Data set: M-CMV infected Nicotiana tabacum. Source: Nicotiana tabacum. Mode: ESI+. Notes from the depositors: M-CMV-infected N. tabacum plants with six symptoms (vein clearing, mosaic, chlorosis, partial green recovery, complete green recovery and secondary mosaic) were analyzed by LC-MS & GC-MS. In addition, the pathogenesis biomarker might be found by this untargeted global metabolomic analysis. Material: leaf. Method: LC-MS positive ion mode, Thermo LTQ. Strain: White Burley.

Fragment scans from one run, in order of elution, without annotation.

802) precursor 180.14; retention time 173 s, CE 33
162.99: 100
134.02: 67
133.00: 59
134.94: 14
162.02: 12
131.95: 11
160.99: 8
150.99: 5
147.90: 5
146.85: 4

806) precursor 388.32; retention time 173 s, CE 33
371.30: 100

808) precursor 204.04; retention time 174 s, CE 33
186.93: 100
185.07: 5

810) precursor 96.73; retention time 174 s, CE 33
96.88: 100
95.86: 75

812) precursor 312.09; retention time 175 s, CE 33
295.10: 100
294.45: 33
162.87: 12

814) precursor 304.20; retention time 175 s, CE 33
286.84: 100
198.95: 15
285.33: 4

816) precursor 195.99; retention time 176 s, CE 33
164.08: 100
163.23: 17
181.69: 6
176.98: 5
178.00: 4

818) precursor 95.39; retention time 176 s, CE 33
95.02: 100
67.02: 1

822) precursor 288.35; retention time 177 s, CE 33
256.19: 100
83.97: 71
270.39: 55
269.70: 29
271.34: 13
258.32: 9
224.99: 6
199.13: 4
135.12: 4
264.28: 4
200.18: 4
242.13: 3
253.02: 3
243.13: 3

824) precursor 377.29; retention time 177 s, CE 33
243.07: 100
359.38: 16
244.16: 14

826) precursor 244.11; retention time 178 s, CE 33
198.03: 100
227.00: 11
199.01: 4

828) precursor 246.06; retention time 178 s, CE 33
199.96: 100
199.06: 12
228.94: 10
200.92: 6

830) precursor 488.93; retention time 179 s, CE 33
244.06: 100
246.05: 81
198.02: 20
245.11: 19
200.01: 16

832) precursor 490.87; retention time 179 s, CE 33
245.98: 100
243.99: 54
247.09: 46
244.93: 44
199.91: 19
197.94: 11
199.05: 7
201.07: 7
163.21: 3
473.41: 3

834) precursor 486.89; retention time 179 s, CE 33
244.12: 100
198.06: 19
311.14: 4

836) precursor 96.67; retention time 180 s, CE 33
96.95: 100
69.06: 1

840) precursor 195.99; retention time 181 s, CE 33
164.00: 100
178.00: 35
163.25: 24
177.21: 9
181.82: 6
179.13: 4

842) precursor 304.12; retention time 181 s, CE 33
286.84: 100
199.06: 19
285.35: 4
219.05: 4

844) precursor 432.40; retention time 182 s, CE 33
415.36: 100
234.13: 13
252.14: 12
270.25: 9
269.42: 5

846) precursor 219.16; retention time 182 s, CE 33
201.12: 100
200.23: 45
182.85: 37
203.18: 31
202.17: 24
186.05: 13
187.23: 11
135.09: 10
177.03: 9
142.07: 8
190.14: 8
173.12: 8
170.03: 7
191.31: 6
183.81: 5
176.22: 5
106.99: 5
172.30: 5
173.95: 5
126.01: 4
112.06: 4
192.16: 4
121.09: 4
188.04: 4
204.68: 3
168.90: 3
147.19: 3
94.93: 3

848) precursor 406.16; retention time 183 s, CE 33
374.28: 100
209.11: 84
227.20: 28
375.21: 20
245.11: 9
244.10: 7
389.09: 6
259.14: 5
150.99: 4
181.14: 4
167.17: 4
388.25: 4
226.55: 3

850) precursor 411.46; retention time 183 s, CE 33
355.10: 100
202.95: 79
249.09: 54
393.37: 49
327.34: 46
200.97: 30
392.75: 20
394.30: 19
231.23: 16
356.30: 15
328.31: 11
350.97: 11
185.15: 9
291.12: 8
250.26: 8
288.21: 7
353.39: 6
321.30: 6
204.08: 6
378.30: 6
233.26: 5
379.42: 5
322.17: 4
365.11: 4
175.00: 4
367.36: 4
391.61: 4
270.34: 4

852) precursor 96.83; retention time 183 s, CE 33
96.88: 100
95.84: 82

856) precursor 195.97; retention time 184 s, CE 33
163.96: 100
163.02: 10
178.08: 7
177.09: 5
181.74: 4

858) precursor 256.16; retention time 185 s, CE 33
199.24: 100
209.95: 58
209.06: 37
212.05: 31
175.01: 21
200.19: 14
198.30: 8
174.12: 6
238.27: 3

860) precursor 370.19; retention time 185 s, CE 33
335.22: 100
352.84: 52
177.05: 17
327.45: 4
351.56: 3
159.13: 3

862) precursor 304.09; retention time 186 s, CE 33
286.89: 100
199.07: 18
285.33: 5

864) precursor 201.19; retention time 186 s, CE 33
184.01: 100
154.00: 4

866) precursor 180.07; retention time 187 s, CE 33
163.16: 100
132.97: 62
134.00: 42
132.04: 13
162.07: 10
135.13: 9
161.05: 9
151.10: 6
147.95: 4
180.21: 4
151.95: 3

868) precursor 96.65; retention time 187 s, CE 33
96.90: 100
95.89: 79

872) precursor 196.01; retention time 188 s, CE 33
163.99: 100
163.27: 19
181.62: 7
149.10: 5
177.20: 5
178.16: 5
179.07: 3

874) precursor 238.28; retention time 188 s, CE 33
220.17: 100
109.94: 39
95.92: 36
221.21: 19
202.27: 7
192.26: 7
107.89: 5
203.24: 4

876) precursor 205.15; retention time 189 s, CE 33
187.03: 100
186.08: 47
170.03: 25
149.03: 11
168.89: 8
188.11: 7
173.95: 3

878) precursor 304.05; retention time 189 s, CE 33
286.84: 100
199.03: 18
285.96: 6

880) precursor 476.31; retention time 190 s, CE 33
459.33: 100

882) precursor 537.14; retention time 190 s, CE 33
519.26: 100
375.04: 52
343.18: 31
357.21: 25
281.07: 12
518.66: 9
503.06: 8
298.92: 5
504.10: 5
520.09: 5
505.15: 4

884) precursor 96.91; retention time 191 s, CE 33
96.97: 100
78.90: 1

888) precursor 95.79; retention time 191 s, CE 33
96.00: 100
94.84: 73

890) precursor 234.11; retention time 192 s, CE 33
217.05: 100

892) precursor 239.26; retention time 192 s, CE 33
221.13: 100
222.16: 84
220.06: 73
105.08: 55
197.15: 34
192.18: 21
194.08: 20
193.18: 18
206.94: 16
144.08: 15
208.07: 14
164.23: 13
223.12: 12
203.19: 11
177.18: 11
133.07: 11
163.04: 10
211.10: 9
196.06: 9
181.21: 8
226.10: 8
224.25: 7
206.06: 7
84.17: 7
118.90: 7
95.76: 5
165.21: 5
210.07: 5
125.05: 5
90.89: 5
203.89: 5
230.30: 4
110.07: 4
229.63: 4
161.11: 4
108.95: 4
